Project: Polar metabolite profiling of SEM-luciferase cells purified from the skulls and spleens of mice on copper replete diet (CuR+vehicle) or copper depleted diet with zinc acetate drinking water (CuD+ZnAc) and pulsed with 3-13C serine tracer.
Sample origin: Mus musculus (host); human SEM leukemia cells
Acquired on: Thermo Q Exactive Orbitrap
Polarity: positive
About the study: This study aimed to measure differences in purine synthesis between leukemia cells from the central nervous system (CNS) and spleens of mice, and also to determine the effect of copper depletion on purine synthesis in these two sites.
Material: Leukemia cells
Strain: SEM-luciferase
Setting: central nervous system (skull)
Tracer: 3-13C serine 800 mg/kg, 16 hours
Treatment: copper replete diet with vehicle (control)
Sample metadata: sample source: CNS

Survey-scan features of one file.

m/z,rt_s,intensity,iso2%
96.080,7,1.3e5,-
647.379,12,1.7e5,-
98.071,13,6.5e5,-
112.086,16,4.6e5,-
122.071,16,3.7e5,-
154.097,16,2.1e5,-
117.065,16,1.6e5,-
71.938,23,8.7e5,-
647.469,27,1.3e5,-
98.071,28,4.7e5,-
504.330,28,1.1e5,-
186.112,28,1.1e5,-
152.106,34,1.2e5,-
344.227,37,1.4e5,-
85.076,39,1.4e6,-
98.071,39,1.1e6,-
103.086,39,4.5e5,-
278.238,40,2.7e5,-
313.273,40,1.3e5,-
162.091,40,1.2e5,-
476.277,41,1.4e5,-
71.939,43,1.3e6,-
71.938,43,1.1e6,-
374.344,44,1.1e5,-
126.102,49,7.9e5,-
103.086,49,5.3e5,-
87.091,49,4.8e5,-
137.082,54,6.8e5,-
140.081,54,6.0e5,-
151.097,54,5.2e5,-
154.097,54,4.7e5,-
136.086,54,4.3e5,-
163.097,54,3.9e5,-
193.108,54,3.4e5,-
179.092,54,3.3e5,-
138.066,54,3.2e5,-
166.097,54,3.1e5,-
152.081,54,2.9e5,-
149.081,54,2.9e5,-
207.122,54,2.8e5,-
175.097,54,2.7e5,-
110.071,54,2.7e5,-
150.102,54,2.7e5,-
115.086,54,2.7e5,-
156.076,54,2.5e5,-
127.086,54,2.4e5,-
138.102,54,2.3e5,-
170.092,54,2.3e5,-
111.055,54,2.2e5,-
148.086,54,2.2e5,-
123.055,54,2.0e5,-
190.107,54,1.6e5,-
299.150,54,1.6e5,-
143.081,54,1.5e5,-
228.119,54,1.5e5,-
432.255,54,1.4e5,-
198.016,54,1.1e5,-
309.215,54,1.1e5,-
165.990,54,1.1e5,-
71.938,56,1.4e6,-
483.379,56,1.4e5,-
180.174,56,1.1e5,-
272.214,56,1.1e5,-
87.055,57,1.7e5,-
647.380,60,2.0e5,-
99.091,60,1.6e5,-
123.091,60,1.2e5,-
216.976,60,1.1e5,-
270.235,61,1.1e5,-
98.071,65,1.2e6,-
97.076,65,5.3e5,-
117.065,65,2.4e5,-
95.060,65,1.3e5,-
99.055,65,1.2e5,-
74.098,68,1.1e5,-
98.071,70,1.1e6,-
119.081,70,6.2e5,-
103.086,70,6.1e5,-
429.363,70,1.4e5,-
648.484,70,1.1e5,-
89.115,71,1.2e5,-
527.401,71,1.1e5,-
71.939,73,1.3e6,-
426.346,73,2.3e5,-
277.190,73,1.2e5,-
163.075,73,1.1e5,-
439.356,73,1.1e5,-
87.091,75,4.8e5,-
99.055,77,1.3e5,-
458.281,78,1.7e5,-
316.198,78,1.3e5,-
228.155,78,1.2e5,-
230.135,78,1.2e5,-
136.039,78,1.1e5,-
600.433,78,1.1e5,-
124.075,80,1.1e5,-
408.286,82,1.1e5,-
128.118,85,5.0e5,-
142.086,85,1.1e5,-
71.939,87,1.1e6,-
87.091,87,5.7e5,-
215.180,87,1.3e5,-
228.119,87,1.1e5,-
137.082,88,3.6e5,-
125.082,88,2.6e5,-
179.092,88,2.0e5,-
148.086,88,1.3e5,-
190.107,88,1.2e5,-
139.086,88,1.2e5,-
156.076,88,1.2e5,-
168.076,88,1.1e5,-
314.184,88,1.1e5,-
326.364,89,2.5e5,-
173.136,89,1.1e5,-
411.355,90,1.6e5,-
71.939,91,9.6e5,-
298.335,91,2.5e5,-
517.322,91,1.8e5,-
504.330,91,1.8e5,-
518.223,91,1.7e5,-
270.308,91,1.5e5,-
448.207,91,1.4e5,-
386.307,91,1.3e5,-
522.218,91,1.3e5,-
266.165,91,1.2e5,-
357.130,91,1.2e5,-
240.155,91,1.1e5,-
502.213,91,1.1e5,-
377.307,92,1.2e5,-
214.251,92,1.2e5,-
224.125,92,1.1e5,-
71.938,94,8.4e5,-
234.072,94,1.6e5,-
98.071,95,8.7e5,-
126.102,97,7.8e5,-
862.530,99,2.9e5,-
675.642,99,2.5e5,-
605.515,99,2.2e5,-
339.273,99,2.1e5,-
836.515,101,1.2e6,-
887.535,101,1.1e6,-
814.526,101,8.9e5,-
838.529,101,8.9e5,-
840.544,101,8.8e5,28
577.485,101,6.4e5,-
886.527,101,6.1e5,-
884.515,101,5.6e5,-
885.519,101,5.6e5,-
909.518,101,4.6e5,-
603.499,101,3.7e5,-
876.530,101,3.3e5,-
826.528,101,3.3e5,-
599.468,101,2.9e5,-
930.398,102,1.1e6,24
625.484,102,6.2e5,-
943.396,102,6.1e5,-
880.560,102,6.1e5,-
762.499,102,5.2e5,-
443.279,102,4.2e5,-
749.500,102,3.4e5,-
810.494,102,3.2e5,-
601.484,102,2.8e5,-
864.546,102,2.8e5,-
784.189,102,2.8e5,-
533.316,102,2.7e5,-
778.542,102,2.1e5,-
932.594,102,1.9e5,-
90.065,103,9.6e5,-
885.339,103,7.2e5,-
918.343,103,2.6e5,-
860.513,103,2.3e5,-
902.366,104,1.4e6,-
877.533,104,1.9e5,-
119.081,105,1.0e6,-
103.086,105,9.7e5,-
765.493,105,4.9e5,-
780.558,105,3.6e5,-
165.113,105,2.7e5,-
87.175,106,9.2e5,-
708.511,106,6.6e5,-
792.523,106,6.3e5,-
840.616,106,6.0e5,-
87.623,106,5.5e5,-
674.253,106,4.3e5,-
682.329,106,3.6e5,-
748.495,106,3.0e5,-
436.316,107,1.4e6,-
740.488,107,1.3e6,-
743.507,107,7.5e5,-
448.337,107,7.0e5,-
89.953,107,6.4e5,-
385.254,107,5.5e5,-
882.573,107,5.3e5,-
864.617,107,5.3e5,-
822.604,107,4.9e5,-
589.132,107,4.9e5,-
654.297,107,4.2e5,-
818.572,107,4.1e5,-
824.619,107,3.9e5,-
822.569,107,3.0e5,-
